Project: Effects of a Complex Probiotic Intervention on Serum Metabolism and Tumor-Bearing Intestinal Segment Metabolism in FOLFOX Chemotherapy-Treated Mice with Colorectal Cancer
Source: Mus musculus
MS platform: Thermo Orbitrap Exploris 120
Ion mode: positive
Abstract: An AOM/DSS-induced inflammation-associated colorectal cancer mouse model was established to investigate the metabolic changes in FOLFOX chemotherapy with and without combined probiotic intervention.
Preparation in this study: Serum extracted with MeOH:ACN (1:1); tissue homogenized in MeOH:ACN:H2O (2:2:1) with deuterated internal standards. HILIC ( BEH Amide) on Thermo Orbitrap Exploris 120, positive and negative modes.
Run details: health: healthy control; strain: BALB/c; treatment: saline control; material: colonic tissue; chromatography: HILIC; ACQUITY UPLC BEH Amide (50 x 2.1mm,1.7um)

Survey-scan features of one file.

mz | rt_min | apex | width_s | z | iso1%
123.941 | 0.07 | 1.1e6 | 3 | - | -
136.062 | 0.15 | 8.5e5 | 4 | - | -
123.941 | 0.16 | 1.1e6 | 6 | - | -
684.202 | 0.25 | 3.6e6 | 2 | - | -
880.717 | 0.25 | 1.7e6 | 3 | - | -
363.289 | 0.25 | 1.7e6 | 3 | - | -
841.690 | 0.25 | 8.1e5 | 3 | - | -
396.310 | 0.26 | 3.6e6 | 2 | - | -
445.367 | 0.26 | 3.0e6 | 3 | - | -
381.313 | 0.26 | 2.2e6 | 4 | - | -
365.320 | 0.26 | 1.7e6 | 3 | - | -
357.242 | 0.26 | 1.5e6 | 4 | - | -
408.368 | 0.27 | 1.3e6 | 3 | - | -
366.322 | 0.27 | 7.6e5 | 3 | - | -
384.274 | 0.28 | 4.0e6 | 3 | - | -
385.274 | 0.28 | 3.9e6 | 2 | - | -
350.305 | 0.28 | 3.9e6 | 3 | - | -
424.363 | 0.28 | 3.8e6 | 3 | - | -
354.285 | 0.28 | 2.9e6 | 3 | - | -
324.289 | 0.28 | 2.9e6 | 3 | - | -
310.258 | 0.28 | 2.8e6 | 3 | - | -
282.279 | 0.28 | 2.5e6 | 4 | - | -
496.420 | 0.28 | 2.0e6 | 3 | - | -
328.321 | 0.28 | 1.7e6 | 3 | - | -
132.102 | 0.29 | 3.5e6 | 3 | - | -
268.211 | 0.29 | 3.2e6 | 3 | - | -
343.226 | 0.29 | 2.9e6 | 3 | - | -
335.221 | 0.29 | 2.2e6 | 3 | - | -
370.258 | 0.29 | 2.2e6 | 3 | - | -
312.237 | 0.29 | 2.1e6 | 8 | - | -
193.158 | 0.29 | 1.8e6 | 3 | - | -
812.550 | 0.29 | 1.6e6 | 5 | - | -
320.256 | 0.29 | 1.5e6 | 5 | - | -
219.076 | 0.29 | 1.3e6 | 8 | - | -
375.251 | 0.29 | 8.8e5 | 3 | - | -
329.247 | 0.29 | 7.6e5 | 4 | - | -
203.081 | 0.30 | 3.9e6 | 6 | - | -
780.589 | 0.30 | 3.3e6 | 2 | - | -
358.368 | 0.30 | 2.6e6 | 2 | - | -
722.508 | 0.30 | 9.2e5 | 4 | - | -
742.535 | 0.31 | 3.6e6 | 2 | - | -
738.544 | 0.31 | 1.7e6 | 5 | - | -
676.527 | 0.31 | 1.4e6 | 3 | - | -
165.051 | 0.33 | 1.0e6 | 3 | - | -
158.165 | 0.33 | 8.5e5 | 3 | - | -
375.193 | 0.33 | 6.6e5 | 3 | - | -
391.188 | 0.34 | 3.4e6 | 4 | - | -
375.214 | 0.34 | 3.3e6 | 5 | - | -
377.230 | 0.34 | 3.1e6 | 3 | 1 | 19
259.151 | 0.34 | 3.1e6 | 4 | - | -
282.204 | 0.34 | 2.2e6 | 3 | - | -
273.167 | 0.34 | 1.9e6 | 5 | - | -
122.081 | 0.34 | 1.8e6 | 5 | - | -
561.505 | 0.34 | 1.6e6 | 3 | - | -
72.081 | 0.34 | 1.4e6 | 6 | - | -
193.143 | 0.34 | 1.2e6 | 5 | - | -
576.475 | 0.34 | 1.2e6 | 3 | - | -
317.193 | 0.34 | 1.1e6 | 5 | - | -
817.611 | 0.34 | 1.0e6 | 3 | - | -
393.204 | 0.34 | 9.2e5 | 3 | - | -
140.118 | 0.34 | 8.7e5 | 3 | - | -
298.178 | 0.34 | 8.5e5 | 3 | - | -
97.076 | 0.34 | 7.3e5 | 12 | - | -
266.151 | 0.34 | 6.5e5 | 3 | - | -
275.125 | 0.34 | 6.0e5 | 5 | - | -
112.050 | 0.34 | 5.7e5 | 5 | - | -
186.149 | 0.34 | 5.2e5 | 4 | - | -
194.115 | 0.34 | 4.7e5 | 3 | - | -
260.032 | 0.34 | 3.8e5 | 4 | - | -
813.683 | 0.35 | 1.8e6 | 3 | 1 | 59
136.062 | 0.35 | 1.6e6 | 7 | - | -
811.668 | 0.35 | 1.5e6 | 3 | - | -
215.125 | 0.35 | 8.0e5 | 3 | - | -
113.046 | 0.35 | 7.3e5 | 5 | - | -
212.032 | 0.35 | 7.0e5 | 4 | - | -
332.331 | 0.35 | 7.0e5 | 3 | - | -
99.055 | 0.35 | 6.3e5 | 6 | - | -
403.294 | 0.35 | 4.6e5 | 3 | - | -
884.543 | 0.35 | 3.9e5 | 4 | - | -
166.086 | 0.35 | 3.5e5 | 4 | - | -
172.133 | 0.36 | 3.5e6 | 7 | - | -
114.066 | 0.36 | 2.2e6 | 6 | - | -
137.046 | 0.36 | 8.1e5 | 5 | - | -
126.102 | 0.36 | 7.6e5 | 5 | - | -
88.050 | 0.36 | 7.1e5 | 5 | - | -
838.560 | 0.36 | 4.1e5 | 4 | - | -
175.148 | 0.36 | 3.5e5 | 3 | - | -
217.154 | 0.37 | 3.5e6 | 5 | 1 | 11
247.165 | 0.37 | 3.4e6 | 5 | - | -
349.274 | 0.37 | 3.2e6 | 3 | 1 | 23
302.207 | 0.37 | 2.9e6 | 7 | 1 | 14
348.290 | 0.37 | 2.9e6 | 4 | 1 | 23
520.509 | 0.37 | 2.8e6 | 4 | - | -
255.065 | 0.37 | 2.0e6 | 3 | - | -
303.178 | 0.37 | 1.9e6 | 5 | - | -
381.311 | 0.37 | 1.8e6 | 4 | - | -
369.240 | 0.37 | 1.8e6 | 4 | 1 | 30
264.056 | 0.37 | 1.4e6 | 3 | - | -
281.149 | 0.37 | 1.2e6 | 5 | - | -
287.046 | 0.37 | 1.1e6 | 3 | - | -
285.076 | 0.37 | 1.1e6 | 3 | - | -
385.214 | 0.37 | 1.1e6 | 3 | - | -
235.090 | 0.37 | 1.0e6 | 4 | - | -
184.060 | 0.37 | 9.6e5 | 4 | - | -
118.086 | 0.37 | 8.1e5 | 6 | - | -
161.071 | 0.37 | 7.8e5 | 7 | - | -
319.152 | 0.37 | 5.9e5 | 5 | - | -
179.070 | 0.37 | 5.3e5 | 3 | - | -
295.165 | 0.37 | 5.2e5 | 3 | - | -
247.053 | 0.37 | 4.7e5 | 5 | - | -
429.372 | 0.37 | 3.7e5 | 3 | - | -
171.055 | 0.37 | 3.3e5 | 9 | - | -
330.238 | 0.37 | 3.0e5 | 3 | - | -
85.076 | 0.37 | 2.8e5 | 3 | - | -
343.226 | 0.38 | 3.6e6 | 5 | - | -
341.209 | 0.38 | 3.4e6 | 3 | 1 | 20
319.227 | 0.38 | 3.2e6 | 3 | 1 | 23
331.263 | 0.38 | 3.1e6 | 3 | - | -
303.020 | 0.38 | 2.9e6 | 5 | - | -
321.242 | 0.38 | 2.8e6 | 3 | - | -
316.223 | 0.38 | 2.7e6 | 6 | 1 | 15
245.136 | 0.38 | 2.6e6 | 6 | - | -
171.091 | 0.38 | 2.4e6 | 4 | - | -
282.090 | 0.38 | 2.4e6 | 3 | - | -
324.290 | 0.38 | 2.2e6 | 3 | - | -
365.208 | 0.38 | 2.0e6 | 3 | - | -
357.182 | 0.38 | 1.7e6 | 3 | - | -
381.182 | 0.38 | 1.6e6 | 3 | - | -
298.222 | 0.38 | 1.6e6 | 8 | - | -
192.065 | 0.38 | 1.5e6 | 3 | - | -
179.128 | 0.38 | 1.5e6 | 6 | - | -
342.248 | 0.38 | 1.4e6 | 4 | - | -
235.111 | 0.38 | 1.4e6 | 3 | - | -
174.055 | 0.38 | 1.3e6 | 4 | - | -
310.122 | 0.38 | 1.2e6 | 3 | - | -
140.037 | 0.38 | 1.2e6 | 3 | - | -
367.224 | 0.38 | 1.1e6 | 3 | - | -
428.285 | 0.38 | 9.8e5 | 3 | - | -
263.048 | 0.38 | 9.4e5 | 3 | - | -
146.060 | 0.38 | 9.0e5 | 3 | - | -
187.144 | 0.38 | 8.8e5 | 3 | - | -
383.198 | 0.38 | 8.2e5 | 3 | - | -
190.050 | 0.38 | 8.2e5 | 5 | - | -
384.259 | 0.38 | 8.1e5 | 7 | - | -
261.110 | 0.38 | 7.4e5 | 5 | - | -
201.110 | 0.38 | 7.1e5 | 6 | - | -
114.091 | 0.38 | 6.7e5 | 4 | - | -
159.055 | 0.38 | 6.6e5 | 5 | - | -
234.133 | 0.38 | 6.0e5 | 3 | - | -
174.079 | 0.38 | 5.8e5 | 4 | - | -
322.256 | 0.38 | 5.1e5 | 3 | - | -
320.163 | 0.38 | 4.7e5 | 5 | - | -
226.180 | 0.38 | 4.5e5 | 3 | - | -
103.075 | 0.38 | 4.2e5 | 3 | - | -
84.081 | 0.38 | 4.1e5 | 15 | - | -
270.243 | 0.38 | 4.1e5 | 8 | - | -
159.091 | 0.38 | 4.0e5 | 3 | - | -
158.117 | 0.38 | 3.4e5 | 5 | - | -
292.227 | 0.38 | 3.3e5 | 3 | - | -
246.069 | 0.38 | 3.3e5 | 7 | - | -
212.164 | 0.39 | 4.0e6 | 3 | - | -
243.170 | 0.39 | 3.5e6 | 3 | - | -
108.055 | 0.39 | 3.4e6 | 3 | - | -
346.233 | 0.39 | 3.1e6 | 3 | - | -
327.232 | 0.39 | 2.0e6 | 3 | - | -
284.206 | 0.39 | 1.9e6 | 3 | - | -
125.071 | 0.39 | 1.9e6 | 3 | - | -
204.065 | 0.39 | 1.8e6 | 4 | - | -
158.060 | 0.39 | 1.8e6 | 4 | - | -
356.254 | 0.39 | 1.8e6 | 2 | - | -
415.281 | 0.39 | 1.8e6 | 3 | - | -
116.070 | 0.39 | 1.6e6 | 5 | - | -
289.162 | 0.39 | 1.5e6 | 4 | - | -
347.229 | 0.39 | 1.2e6 | 2 | - | -
171.138 | 0.39 | 1.2e6 | 3 | - | -
277.180 | 0.39 | 1.2e6 | 2 | - | -
472.311 | 0.39 | 1.1e6 | 3 | - | -
276.134 | 0.39 | 1.0e6 | 3 | - | -
408.195 | 0.39 | 1.0e6 | 3 | 1 | 41
252.157 | 0.39 | 9.1e5 | 3 | - | -
288.192 | 0.39 | 9.0e5 | 5 | - | -
305.136 | 0.39 | 8.3e5 | 3 | - | -
177.066 | 0.39 | 7.4e5 | 5 | - | -
205.061 | 0.39 | 7.2e5 | 3 | - | -
129.102 | 0.39 | 5.9e5 | 5 | - | -
349.199 | 0.39 | 5.4e5 | 3 | - | -
334.179 | 0.39 | 5.1e5 | 4 | - | -
171.113 | 0.39 | 3.4e5 | 3 | - | -
347.258 | 0.40 | 2.6e6 | 5 | - | -
251.106 | 0.40 | 2.4e6 | 3 | - | -
231.120 | 0.40 | 2.4e6 | 3 | - | -
294.145 | 0.40 | 2.3e6 | 3 | - | -
401.209 | 0.40 | 1.8e6 | 2 | - | -
367.284 | 0.40 | 1.8e6 | 5 | - | -
173.128 | 0.40 | 1.7e6 | 3 | - | -
329.247 | 0.40 | 1.6e6 | 4 | - | -
328.233 | 0.40 | 1.4e6 | 4 | - | -
165.112 | 0.40 | 1.4e6 | 3 | - | -
162.055 | 0.40 | 1.2e6 | 5 | - | -
254.196 | 0.40 | 1.2e6 | 3 | - | -
366.201 | 0.40 | 9.5e5 | 3 | - | -
348.193 | 0.40 | 7.9e5 | 3 | - | -
187.094 | 0.40 | 7.7e5 | 3 | - | -
229.154 | 0.40 | 7.3e5 | 3 | - | -
247.094 | 0.40 | 7.3e5 | 3 | - | -
226.165 | 0.40 | 4.3e5 | 3 | - | -
177.102 | 0.40 | 3.5e5 | 3 | - | -
372.292 | 0.41 | 4.0e6 | 3 | - | -
382.295 | 0.41 | 3.7e6 | 3 | - | -
378.264 | 0.41 | 3.3e6 | 2 | - | -
192.159 | 0.41 | 2.8e6 | 4 | - | -
385.235 | 0.41 | 2.7e6 | 3 | - | -
380.280 | 0.41 | 2.6e6 | 3 | - | -
431.254 | 0.41 | 2.3e6 | 3 | - | -
325.216 | 0.41 | 2.3e6 | 9 | 1 | 25
454.330 | 0.41 | 2.3e6 | 2 | - | -
406.295 | 0.41 | 2.2e6 | 3 | - | -
410.326 | 0.41 | 1.9e6 | 2 | - | -
288.290 | 0.41 | 1.8e6 | 3 | - | -
150.055 | 0.41 | 1.6e6 | 3 | - | -
577.519 | 0.41 | 1.5e6 | 2 | - | -
345.242 | 0.41 | 1.5e6 | 5 | - | -
480.345 | 0.41 | 1.4e6 | 3 | - | -
787.488 | 0.41 | 1.2e6 | 2 | - | -
408.310 | 0.41 | 1.1e6 | 3 | - | -
771.515 | 0.41 | 1.1e6 | 2 | - | -
368.261 | 0.41 | 9.9e5 | 3 | - | -
339.253 | 0.41 | 8.5e5 | 3 | - | -
270.191 | 0.41 | 7.5e5 | 4 | - | -
182.081 | 0.41 | 7.5e5 | 5 | - | -
275.147 | 0.41 | 6.9e5 | 3 | - | -
165.102 | 0.41 | 4.4e5 | 5 | - | -
351.216 | 0.41 | 3.2e5 | 7 | - | -
205.118 | 0.42 | 2.7e6 | 9 | - | -
304.299 | 0.42 | 2.2e6 | 8 | 1 | 28
318.282 | 0.42 | 2.1e6 | 3 | - | -
74.060 | 0.42 | 6.7e5 | 7 | - | -
263.123 | 0.42 | 5.2e5 | 4 | - | -
185.071 | 0.42 | 3.9e5 | 3 | - | -
313.237 | 0.42 | 3.2e5 | 7 | - | -
257.267 | 0.42 | 2.6e5 | 5 | - | -
359.219 | 0.44 | 3.1e6 | 3 | 1 | 21
240.180 | 0.44 | 2.8e6 | 4 | 1 | 12
375.193 | 0.44 | 1.6e6 | 3 | - | -
354.264 | 0.44 | 1.5e6 | 3 | - | -
419.220 | 0.44 | 9.9e5 | 3 | - | -
368.353 | 0.44 | 6.4e5 | 5 | - | -
263.200 | 0.44 | 6.2e5 | 3 | - | -
414.337 | 0.44 | 5.9e5 | 5 | - | -
357.204 | 0.44 | 4.2e5 | 9 | - | -
407.255 | 0.44 | 3.9e5 | 3 | - | -
570.457 | 0.44 | 3.8e5 | 3 | - | -
358.243 | 0.44 | 3.1e5 | 3 | - | -
291.121 | 0.44 | 3.0e5 | 3 | - | -
540.447 | 0.44 | 2.6e5 | 11 | - | -
496.420 | 0.44 | 2.4e5 | 7 | - | -
301.119 | 0.45 | 3.5e6 | 3 | - | -
246.242 | 0.45 | 3.2e6 | 3 | 1 | 17
261.126 | 0.45 | 2.6e6 | 4 | - | -
233.078 | 0.45 | 2.6e6 | 4 | - | -
279.137 | 0.45 | 2.4e6 | 3 | - | -
314.207 | 0.45 | 2.3e6 | 4 | 1 | 19
422.290 | 0.45 | 2.3e6 | 5 | 1 | 29
394.259 | 0.45 | 2.0e6 | 5 | - | -
399.214 | 0.45 | 1.7e6 | 3 | 1 | 29
722.554 | 0.45 | 1.6e6 | 2 | - | -
286.310 | 0.45 | 1.4e6 | 3 | - | -
426.321 | 0.45 | 1.4e6 | 5 | - | -
531.319 | 0.45 | 1.3e6 | 3 | - | -
403.245 | 0.45 | 1.3e6 | 3 | - | -
212.149 | 0.45 | 1.3e6 | 5 | - | -
342.336 | 0.45 | 1.3e6 | 5 | 1 | 23
415.188 | 0.45 | 1.3e6 | 3 | - | -
304.186 | 0.45 | 1.2e6 | 7 | - | -
317.093 | 0.45 | 1.2e6 | 2 | - | -
396.274 | 0.45 | 1.1e6 | 6 | - | -
439.320 | 0.45 | 9.6e5 | 3 | - | -
218.092 | 0.45 | 9.5e5 | 5 | - | -
173.092 | 0.45 | 8.3e5 | 9 | - | -
336.167 | 0.45 | 8.1e5 | 3 | - | -
796.583 | 0.45 | 7.5e5 | 3 | - | -
308.160 | 0.45 | 7.5e5 | 7 | - | -
334.142 | 0.45 | 6.7e5 | 3 | - | -
361.236 | 0.45 | 6.6e5 | 5 | - | -
405.216 | 0.45 | 6.3e5 | 3 | - | -
363.253 | 0.45 | 6.1e5 | 6 | - | -
89.071 | 0.45 | 5.7e5 | 4 | - | -
332.163 | 0.45 | 5.0e5 | 3 | - | -
390.336 | 0.45 | 4.9e5 | 4 | - | -
373.245 | 0.45 | 4.8e5 | 9 | - | -
551.332 | 0.45 | 4.2e5 | 3 | - | -
417.203 | 0.45 | 4.1e5 | 3 | - | -
537.260 | 0.45 | 3.8e5 | 3 | - | -
324.155 | 0.45 | 3.6e5 | 6 | - | -
322.143 | 0.45 | 3.1e5 | 7 | - | -
224.076 | 0.45 | 3.1e5 | 8 | - | -
744.552 | 0.45 | 3.0e5 | 5 | - | -
133.086 | 0.45 | 2.9e5 | 3 | - | -
366.336 | 0.45 | 2.9e5 | 5 | - | -
151.096 | 0.46 | 3.4e6 | 4 | - | -
363.082 | 0.46 | 3.1e6 | 4 | 1 | 21
559.350 | 0.46 | 2.5e6 | 3 | - | -
124.052 | 0.46 | 2.3e6 | 3 | - | -
173.078 | 0.46 | 2.0e6 | 3 | - | -
256.175 | 0.46 | 1.8e6 | 4 | - | -
279.097 | 0.46 | 1.8e6 | 2 | - | -
459.284 | 0.46 | 1.7e6 | 3 | - | -
149.074 | 0.46 | 1.6e6 | 5 | - | -
277.104 | 0.46 | 1.5e6 | 3 | - | -
283.128 | 0.46 | 1.5e6 | 3 | - | -
475.259 | 0.46 | 8.8e5 | 3 | - | -
168.123 | 0.46 | 8.2e5 | 4 | - | -
424.306 | 0.46 | 6.7e5 | 9 | - | -
89.060 | 0.46 | 6.2e5 | 7 | - | -
80.049 | 0.46 | 6.0e5 | 3 | - | -
189.052 | 0.46 | 5.2e5 | 3 | - | -
285.098 | 0.46 | 3.9e5 | 5 | - | -
338.171 | 0.46 | 3.3e5 | 7 | - | -
627.398 | 0.46 | 3.1e5 | 3 | - | -
321.131 | 0.47 | 1.7e6 | 4 | - | -
300.191 | 0.47 | 1.5e6 | 7 | - | -
102.055 | 0.47 | 1.1e6 | 4 | - | -
305.157 | 0.47 | 1.0e6 | 4 | - | -
533.335 | 0.47 | 9.0e5 | 5 | - | -
433.269 | 0.47 | 8.8e5 | 4 | - | -
318.148 | 0.47 | 7.4e5 | 5 | - | -
337.104 | 0.47 | 6.0e5 | 2 | - | -
543.327 | 0.47 | 4.4e5 | 5 | - | -
581.239 | 0.47 | 4.2e5 | 7 | - | -
147.055 | 0.47 | 3.7e5 | 3 | - | -
541.349 | 0.47 | 2.9e5 | 6 | - | -
482.360 | 0.48 | 1.8e6 | 5 | 1 | 32
130.086 | 0.48 | 1.5e6 | 4 | - | -
131.118 | 0.48 | 7.2e5 | 3 | - | -
349.208 | 0.48 | 6.2e5 | 5 | - | -
828.692 | 0.48 | 5.2e5 | 3 | - | -
304.150 | 0.48 | 5.1e5 | 7 | - | -
597.387 | 0.48 | 4.5e5 | 3 | - | -
206.138 | 0.48 | 4.4e5 | 4 | - | -
299.200 | 0.48 | 4.2e5 | 9 | - | -
521.320 | 0.48 | 3.9e5 | 4 | - | -
571.373 | 0.48 | 3.8e5 | 3 | - | -
286.140 | 0.48 | 3.7e5 | 4 | - | -
156.102 | 0.48 | 3.7e5 | 4 | - | -
537.316 | 0.48 | 3.5e5 | 4 | - | -
387.261 | 0.48 | 3.4e5 | 3 | - | -
418.246 | 0.48 | 3.1e5 | 5 | - | -
484.377 | 0.48 | 2.6e5 | 4 | - | -
370.258 | 0.49 | 3.5e6 | 8 | 1 | 21
290.269 | 0.49 | 3.0e6 | 3 | 1 | 16
375.214 | 0.49 | 2.2e6 | 7 | 1 | 24
227.175 | 0.49 | 2.0e6 | 4 | 1 | 12
513.317 | 0.49 | 1.9e6 | 4 | 1 | 28
218.211 | 0.49 | 1.7e6 | 4 | - | -
235.129 | 0.49 | 1.7e6 | 4 | - | -
317.211 | 0.49 | 1.7e6 | 8 | 1 | 22
391.188 | 0.49 | 1.6e6 | 7 | 1 | 26
456.345 | 0.49 | 1.4e6 | 5 | 1 | 26
290.171 | 0.49 | 1.1e6 | 6 | - | -
494.566 | 0.49 | 8.3e5 | 5 | 1 | 46
214.155 | 0.49 | 8.1e5 | 4 | - | -
113.071 | 0.49 | 5.9e5 | 6 | - | -
250.956 | 0.49 | 5.3e5 | 5 | - | -
234.982 | 0.49 | 4.1e5 | 5 | - | -
235.108 | 0.49 | 4.1e5 | 3 | - | -
184.928 | 0.49 | 3.8e5 | 11 | - | -
168.954 | 0.49 | 3.1e5 | 10 | - | -
802.676 | 0.49 | 3.1e5 | 3 | - | -
383.255 | 0.49 | 2.8e5 | 3 | - | -
462.950 | 0.49 | 2.7e5 | 3 | - | -
217.118 | 0.49 | 2.7e5 | 3 | - | -
111.091 | 0.49 | 2.3e5 | 10 | - | -
274.176 | 0.50 | 2.4e6 | 6 | 1 | 14
335.221 | 0.50 | 2.3e6 | 7 | 1 | 23
327.201 | 0.50 | 2.1e6 | 5 | 1 | 17
171.149 | 0.50 | 1.1e6 | 9 | - | -
365.157 | 0.50 | 8.9e5 | 5 | - | -
246.152 | 0.50 | 7.5e5 | 4 | - | -
466.534 | 0.50 | 7.3e5 | 3 | - | -
349.183 | 0.50 | 6.8e5 | 5 | - | -
352.248 | 0.50 | 5.7e5 | 5 | - | -
229.154 | 0.50 | 5.1e5 | 6 | - | -
129.066 | 0.50 | 4.4e5 | 7 | - | -
522.597 | 0.50 | 2.9e5 | 5 | - | -
154.122 | 0.50 | 2.4e5 | 3 | - | -
178.971 | 0.50 | 2.4e5 | 5 | - | -
86.060 | 0.51 | 2.0e6 | 4 | - | -
353.232 | 0.51 | 1.5e6 | 7 | 1 | 22
163.123 | 0.51 | 8.2e5 | 5 | - | -
337.237 | 0.51 | 5.7e5 | 13 | - | -
320.269 | 0.51 | 4.4e5 | 5 | - | -
405.261 | 0.51 | 4.3e5 | 4 | - | -
298.274 | 0.52 | 1.9e6 | 5 | 1 | 17
280.263 | 0.52 | 8.3e5 | 4 | - | -
409.183 | 0.52 | 7.2e5 | 6 | - | -
371.228 | 0.52 | 7.1e5 | 7 | - | -
401.230 | 0.52 | 6.1e5 | 7 | - | -
296.135 | 0.52 | 5.4e5 | 5 | - | -
364.186 | 0.52 | 5.4e5 | 6 | - | -
393.208 | 0.52 | 4.7e5 | 5 | - | -
